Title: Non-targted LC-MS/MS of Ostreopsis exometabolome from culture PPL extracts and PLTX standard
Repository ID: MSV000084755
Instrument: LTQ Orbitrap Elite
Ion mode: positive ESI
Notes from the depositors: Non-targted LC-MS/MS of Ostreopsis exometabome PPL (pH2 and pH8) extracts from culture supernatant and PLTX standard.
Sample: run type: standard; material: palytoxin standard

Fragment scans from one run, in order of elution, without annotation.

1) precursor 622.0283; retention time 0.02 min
622.0314 5
558.0144 12
541.0018 11
540.0044 100
477.9868 17
475.9920 6
455.9861 7
393.9714 8

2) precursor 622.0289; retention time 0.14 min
558.0126 16
541.0112 13
540.0060 100
477.9877 19
475.9894 8
455.9856 9
413.9736 6
393.9693 5

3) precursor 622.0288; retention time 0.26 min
558.0115 14
541.0086 11
540.0054 100
477.9886 20
475.9951 4
455.9861 7
393.9706 5
188.0015 4

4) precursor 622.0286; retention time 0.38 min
622.0231 6
558.0169 14
541.0012 12
540.4172 4
540.0054 100
477.9894 17
475.9914 9
455.9836 8
393.9727 5

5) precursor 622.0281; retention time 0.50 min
558.0165 18
541.0045 16
540.0051 100
477.9875 23
475.9910 7
455.9879 6
393.9718 6

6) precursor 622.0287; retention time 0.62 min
558.0173 13
541.0099 11
540.0057 100
477.9888 21
455.9831 10
396.6899 5
393.9712 8
366.3233 5
358.8751 5
349.3596 5
215.7949 6
183.9637 5
173.9531 4

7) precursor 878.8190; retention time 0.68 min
350.8924 5
334.9130 12
304.8964 4
288.9214 100
272.9427 7
226.9517 9
220.9342 55
158.9638 10
90.9763 23

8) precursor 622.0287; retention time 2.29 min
622.0287 6
559.8575 7
558.0147 15
541.0098 15
540.0043 100
477.9916 21
455.9884 10
393.9725 9
253.7791 9
233.1065 5
199.8895 5
198.1806 6

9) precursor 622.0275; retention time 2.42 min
602.0774 6
558.0150 18
541.1103 6
541.0027 12
540.0043 100
477.9909 23
331.2734 6
273.2963 6
244.8385 6
238.0724 6
214.0370 7
184.9175 6

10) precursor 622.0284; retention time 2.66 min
558.0190 11
541.1639 5
541.0103 12
540.0055 100
477.9906 16
329.2303 6
326.3690 6
272.1024 6
190.0564 6
187.9341 5
183.1516 5
163.8490 6
162.8781 5

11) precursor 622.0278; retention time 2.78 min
558.0175 15
541.0092 10
540.0052 100
521.1263 7
477.9918 21
455.9867 11
411.9244 6
393.9729 6
297.9370 6
265.9407 5
263.8568 5
228.1559 6
170.9341 4

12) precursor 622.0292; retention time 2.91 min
558.0153 11
541.0039 11
540.0038 100
477.9927 23
269.1064 5
266.1936 5

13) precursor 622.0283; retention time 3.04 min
578.6422 5
558.0171 13
548.0488 6
541.0103 6
540.0057 100
478.9904 5
477.9889 20
460.5150 5
455.9869 11
434.3679 6
423.6552 6
371.8917 6
296.9913 5
252.2710 6

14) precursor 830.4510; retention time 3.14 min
813.4432 32
812.4412 100
795.4376 13
794.4344 27
776.4253 6
745.4231 10
744.4166 22

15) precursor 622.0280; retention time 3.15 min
558.0153 17
557.7202 6
541.0066 10
540.0058 100
498.3236 6
477.9889 21
446.6759 5
402.6808 6
395.0258 6
324.9506 6
324.2250 5
291.8677 6
199.8564 6
198.7619 5

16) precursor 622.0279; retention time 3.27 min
622.0362 5
601.9406 5
566.1497 5
566.0713 5
558.0125 14
541.0049 13
540.0055 100
507.2647 5
477.9902 19
455.9857 9
427.1499 5
393.9672 5
305.8303 5
280.9248 5

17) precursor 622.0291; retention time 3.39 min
602.0229 6
597.8424 5
558.0167 18
541.0087 11
540.0049 100
477.9907 23
475.9947 6
455.9851 6
415.9740 8
323.0420 5
207.2413 6
193.0730 6
162.2127 6
160.0364 6

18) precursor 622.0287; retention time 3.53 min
558.0126 14
541.0045 13
540.0058 100
477.9880 18
455.9851 9
409.9957 5
393.9715 6
224.9595 4

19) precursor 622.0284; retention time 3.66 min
622.0249 5
558.0143 13
541.0039 13
540.0045 100
477.9857 22
475.9908 5
455.9856 8
343.0146 4
342.2472 5

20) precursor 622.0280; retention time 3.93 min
605.3781 7
558.0193 16
557.5150 4
540.0059 100
517.1339 4
478.9817 5
477.9865 18
455.9864 12
428.1662 5
387.6910 4
346.9193 4
326.1364 4
283.3056 5
265.0328 5

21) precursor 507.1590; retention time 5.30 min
483.1702 4
466.1664 19
465.1646 100
447.1552 18
429.1396 9
428.1747 5
424.1756 8
423.1717 53
406.1648 11
405.1613 76
387.1527 5

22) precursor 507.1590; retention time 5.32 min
483.1755 5
466.1681 23
465.1649 100
447.1540 16
429.1423 9

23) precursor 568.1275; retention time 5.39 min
509.1255 6
508.1249 34
491.1164 15
490.1135 100

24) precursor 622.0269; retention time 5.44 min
558.0192 13
541.0057 13
540.0050 100
477.9889 20
475.9895 9
455.9892 5
382.2509 4
314.3324 4
290.0079 4
274.8719 4
262.0694 4
161.1179 4

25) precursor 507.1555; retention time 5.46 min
483.1787 4
466.1669 20
465.1646 100
447.1540 17
429.1400 8
428.1797 4
424.1768 9
423.1713 51
406.1640 15
405.1613 78
387.1485 8
351.1353 4

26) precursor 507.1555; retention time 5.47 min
466.1676 19
465.1649 100
447.1536 14
429.1408 10

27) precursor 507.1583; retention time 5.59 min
466.1676 24
465.1646 100
447.1530 16
429.1436 9
424.1725 8
423.1718 44
406.1655 11
405.1611 82
387.1516 6
351.1341 5

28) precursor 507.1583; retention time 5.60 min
466.1678 21
465.1652 100
447.1531 13
429.1415 11

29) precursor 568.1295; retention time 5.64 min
509.1254 6
508.1239 33
491.1150 16
490.1131 100

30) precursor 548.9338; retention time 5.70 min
525.1712 6
469.9804 18
468.9768 100
300.9715 31
299.9648 30
248.9348 6
175.0746 7
174.0670 17
169.0129 11
168.0049 6
141.0140 5
116.9158 6
101.0027 14
80.9477 5

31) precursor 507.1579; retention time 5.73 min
466.1682 24
465.1646 100
447.1534 15
429.1412 10
424.1752 10
423.1718 48
406.1646 17
405.1610 79
387.1540 5
351.1339 5

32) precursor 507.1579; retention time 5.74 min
466.1675 20
465.1646 100
448.1558 4
447.1532 14
429.1392 11

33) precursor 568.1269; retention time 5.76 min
509.1284 6
508.1246 33
491.1169 17
490.1136 100

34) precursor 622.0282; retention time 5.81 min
558.0110 15
541.0093 5
540.0054 100
477.9901 17
477.4048 5
455.9848 10
450.4326 4
424.2510 4
413.9728 5
356.8723 4
326.3388 4
276.1800 4
227.1491 4
208.2337 4

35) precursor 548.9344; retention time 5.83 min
497.1771 5
492.7647 7
469.9800 20
468.9766 100
376.8185 6
300.9725 29
299.9642 46
246.8689 6
217.1554 6
175.0739 10
174.0671 14
170.7932 6
169.0122 14
121.9733 6

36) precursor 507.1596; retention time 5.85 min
466.1691 20
465.1649 100
447.1547 18
429.1420 9
424.1753 10
423.1720 50
406.1660 14
405.1613 75
387.1489 5
351.1298 5

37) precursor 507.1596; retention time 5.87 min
466.1684 19
465.1649 100
447.1533 14
429.1411 10

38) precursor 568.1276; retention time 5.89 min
509.1245 4
508.1246 33
491.1151 12
490.1137 100

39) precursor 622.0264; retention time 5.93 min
622.0308 5
618.2943 5
558.0099 11
541.0047 8
540.0068 100
535.7603 5
477.9858 21
475.9952 5
455.9843 11
393.9660 6
351.1029 5
344.0315 5
238.8215 4
188.0025 4

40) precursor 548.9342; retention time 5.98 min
469.9792 13
468.9772 100
357.1497 7
328.9759 7
300.9684 30
299.9646 42
240.1631 7
174.0673 12
169.0123 12
115.0161 6
101.1142 7
101.0416 7
101.0024 13
94.9355 7

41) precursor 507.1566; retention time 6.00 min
466.1685 19
465.1649 100
447.1533 16
429.1406 10
424.1785 7
423.1723 50
406.1659 11
405.1616 82
387.1505 5
351.1275 5

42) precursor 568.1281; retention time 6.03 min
508.1247 35
491.1168 14
490.1134 100

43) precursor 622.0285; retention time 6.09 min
605.9621 5
558.0183 13
541.0063 11
540.0056 100
484.2803 5
477.9895 15
475.9957 6
474.7725 5
473.7984 5
455.9891 9
393.9708 6
302.2730 5
262.7926 5
225.8205 6

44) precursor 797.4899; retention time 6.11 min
797.4853 100
724.6360 2
718.2562 5
711.8497 2
694.7496 2
670.6890 2
450.1592 2
382.3323 3
373.2977 2
302.8563 2
221.8265 2
218.0548 2
211.2666 2

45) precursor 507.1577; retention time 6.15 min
505.3344 37
483.1759 4
466.1667 18
465.1644 100
447.1536 16
429.1408 10
424.1741 8
423.1717 51
406.1643 14
405.1610 80
387.1490 7
351.1286 5

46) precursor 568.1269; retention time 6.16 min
509.1256 5
508.1238 33
491.1146 13
490.1133 100

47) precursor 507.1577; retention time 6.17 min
505.3333 18
466.1676 17
465.1643 100
447.1536 15
429.1403 9

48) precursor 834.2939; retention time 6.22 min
794.0369 4
775.2939 7
774.2943 22
757.2853 30
756.2835 100
607.9782 4
585.8147 4
422.7686 4
315.0765 4
295.0945 4

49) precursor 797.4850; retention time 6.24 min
797.4851 100
718.2604 5
654.3663 3
624.5580 3
536.8467 3
477.2757 3
440.0099 3
398.2876 3
357.1444 3
295.8710 3
255.7115 3
252.7162 3
234.8476 3

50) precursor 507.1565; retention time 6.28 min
505.3344 25
466.1682 19
465.1647 100
447.1531 15
429.1410 10
424.1766 7
423.1718 50
406.1649 15
405.1614 91
387.1505 7
351.1314 4

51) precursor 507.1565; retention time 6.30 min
505.3346 8
483.1775 5
466.1682 22
465.1650 100
447.1539 19
429.1408 11

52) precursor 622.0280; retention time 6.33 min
558.0146 9
541.0063 12
540.0062 100
480.8815 4
477.9897 22
475.9920 8
460.3943 4
457.9774 5
393.9667 5
350.6587 4

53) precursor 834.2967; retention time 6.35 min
756.2676 9
594.1797 8
550.6138 8
481.1375 15
464.1337 7
463.1268 100
419.5161 8
419.0635 17
377.0166 12
362.9992 32
352.9844 8
342.7410 7
120.9954 7
79.0212 18

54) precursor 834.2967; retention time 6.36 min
788.9308 6
774.3008 14
757.2819 29
756.2825 100

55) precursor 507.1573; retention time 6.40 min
505.3318 6
466.1671 19
465.1647 100
447.1546 19
429.1390 10
424.1757 12
423.1720 58
406.1649 16
405.1614 97
387.1489 10
351.1273 7

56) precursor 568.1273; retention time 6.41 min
509.1269 5
508.1241 33
491.1168 14
490.1135 100

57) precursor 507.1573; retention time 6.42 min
466.1685 20
465.1648 100
447.1538 15
429.1407 10

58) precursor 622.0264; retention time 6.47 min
558.0133 15
541.0111 17
540.0051 100
477.9871 25
475.9943 13
455.9844 9
447.7071 5
416.2202 5
411.4715 5
387.7156 4
359.8392 5
313.9053 8
300.3516 5
237.0303 5

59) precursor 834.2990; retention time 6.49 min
774.2912 15
757.2866 24
756.2835 100

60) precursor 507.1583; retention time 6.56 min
488.1799 4
466.1682 20
465.1647 100
448.1599 4
447.1536 21
429.1391 10
428.1774 4
424.1743 12
423.1719 59
406.1653 13
405.1613 92
387.1501 9
351.1275 5

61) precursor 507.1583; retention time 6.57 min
483.1771 5
466.1677 20
465.1648 100
447.1541 20
429.1417 13

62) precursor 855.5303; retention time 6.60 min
855.5267 100
837.2656 3
822.8259 3
719.8586 3
702.0596 3
543.8464 3
379.1808 4
312.2311 3
289.2884 3
286.8978 3
286.8709 3
268.7061 3

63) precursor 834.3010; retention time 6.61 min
814.4785 7
481.1367 15
469.9860 7
464.1284 8
463.1265 100
445.1176 14
433.0855 8
419.0638 25
405.1604 7
401.0550 10
377.0173 11
363.0013 51
233.9389 7
79.0211 21

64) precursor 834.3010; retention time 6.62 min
774.2925 21
757.2849 18
756.2831 100
321.3041 5

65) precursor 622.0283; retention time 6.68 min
603.2794 8
558.0162 20
541.0092 18
540.0052 100
483.0066 5
477.9894 24
475.9920 9
457.9804 5
455.9861 12
393.9682 8
328.7383 6
256.0202 5
247.8575 6
244.1190 5

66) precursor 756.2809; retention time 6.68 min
645.1694 6
481.1418 12
464.1328 18
463.1265 100
445.1211 14
433.0827 9
419.0637 26
405.0532 10
391.0328 9
377.0168 9
363.0010 44
322.9721 6
91.0547 8
79.0209 25

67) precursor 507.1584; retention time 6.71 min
488.1780 7
466.1666 21
465.1644 100
447.1535 21
429.1402 14
428.1783 7
424.1756 9
423.1715 58
406.1644 14
405.1611 96
387.1488 11
351.1306 5

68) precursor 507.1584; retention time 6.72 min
483.1729 4
466.1682 17
465.1648 100
447.1537 22
429.1408 13

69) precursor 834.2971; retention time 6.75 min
774.2924 20
757.2896 23
756.2828 100

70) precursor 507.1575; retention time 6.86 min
488.1809 5
483.1771 5
466.1684 21
465.1650 95
448.1596 5
447.1544 25
429.1385 9
428.1790 7
424.1768 10
423.1725 56
406.1655 16
405.1615 100
387.1501 11
351.1286 7

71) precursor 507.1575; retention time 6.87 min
466.1684 20
465.1652 100
447.1544 23
429.1425 13

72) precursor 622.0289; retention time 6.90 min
603.2809 9
558.0126 14
554.0128 5
541.0133 11
540.0056 100
477.9911 18
475.9946 5
455.9831 7
393.9696 8
274.1144 5
268.3145 4
259.1976 4
247.1214 4

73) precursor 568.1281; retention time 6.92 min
509.1275 5
508.1245 38
491.1156 11
490.1139 100

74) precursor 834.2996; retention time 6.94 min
614.0848 8
486.1400 10
484.4027 10
481.1360 14
464.1305 14
463.1262 100
445.1195 7
433.0821 11
419.0633 28
377.0179 16
363.0017 48
348.9866 18
191.8518 8
79.0210 16

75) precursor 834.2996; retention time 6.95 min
774.2932 22
757.2853 22
756.2836 100

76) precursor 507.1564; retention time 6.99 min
488.1816 4
466.1669 18
465.1649 88
448.1548 6
447.1550 27
429.1396 9
428.1774 5
424.1750 9
423.1724 61
406.1654 15
405.1614 100
387.1512 11
351.1292 7

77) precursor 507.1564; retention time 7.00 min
466.1684 18
465.1648 100
448.1574 7
447.1535 28
429.1407 14

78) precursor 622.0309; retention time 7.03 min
619.9562 6
603.2863 11
558.0177 16
541.0079 13
540.0058 100
477.9898 27
475.9928 6
474.0500 6
444.0231 5
415.9776 6
393.9710 10
388.6950 6
313.7812 5
218.0783 6

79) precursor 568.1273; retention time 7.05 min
509.1280 5
508.1238 34
491.1158 14
490.1133 100

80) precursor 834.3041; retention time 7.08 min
756.6776 8
738.8072 7
481.1377 19
464.1298 12
463.1264 100
445.1148 8
434.6649 7
433.0826 16
419.0659 17
363.0024 38
348.9863 22
299.0648 8
99.0260 7
79.0213 15

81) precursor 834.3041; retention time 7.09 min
775.2942 6
774.2956 18
757.2808 20
756.2833 100

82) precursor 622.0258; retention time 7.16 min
603.2786 9
558.0160 20
556.3654 5
541.0035 9
540.0045 100
489.9083 5
477.9887 22
455.9843 5
314.9279 5
306.2280 4
272.9789 4
206.9877 4

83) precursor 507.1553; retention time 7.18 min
488.1789 6
470.1717 4
466.1691 16
465.1646 81
448.1576 5
447.1540 34
429.1404 11
428.1769 7
424.1744 9
423.1717 56
406.1657 17
405.1613 100
387.1514 16
351.1327 5

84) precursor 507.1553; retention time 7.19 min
466.1683 21
465.1650 100
448.1585 7
447.1541 35
429.1409 17

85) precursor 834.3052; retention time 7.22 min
774.2884 26
757.2839 21
756.2833 100

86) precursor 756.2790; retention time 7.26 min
486.1448 12
481.1380 10
464.1328 19
463.1258 100
445.1175 9
433.0807 17
421.1362 11
419.0656 10
401.0548 8
363.0018 33
355.0662 6
348.9851 39
334.9701 9
79.0214 14

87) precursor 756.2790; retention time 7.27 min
740.1106 7
677.2639 11
594.2355 6
569.2718 7
519.3885 6
482.2104 6
481.1342 21
464.1255 22
463.1260 100
445.1155 12
433.0755 20
362.9999 22
289.0371 6
248.1147 6

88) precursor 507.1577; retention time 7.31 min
488.1835 5
466.1680 15
465.1651 78
448.1598 6
447.1530 35
429.1417 11
428.1789 11
424.1768 7
423.1722 53
406.1641 17
405.1617 100
387.1501 14
351.1281 6

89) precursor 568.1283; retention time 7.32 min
509.1244 6
508.1237 32
491.1151 15
490.1131 100

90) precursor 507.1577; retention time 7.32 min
466.1682 21
465.1652 100
448.1581 11
447.1543 43
430.1490 5
429.1415 16

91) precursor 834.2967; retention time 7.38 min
774.2981 27
757.2829 26
756.2820 100
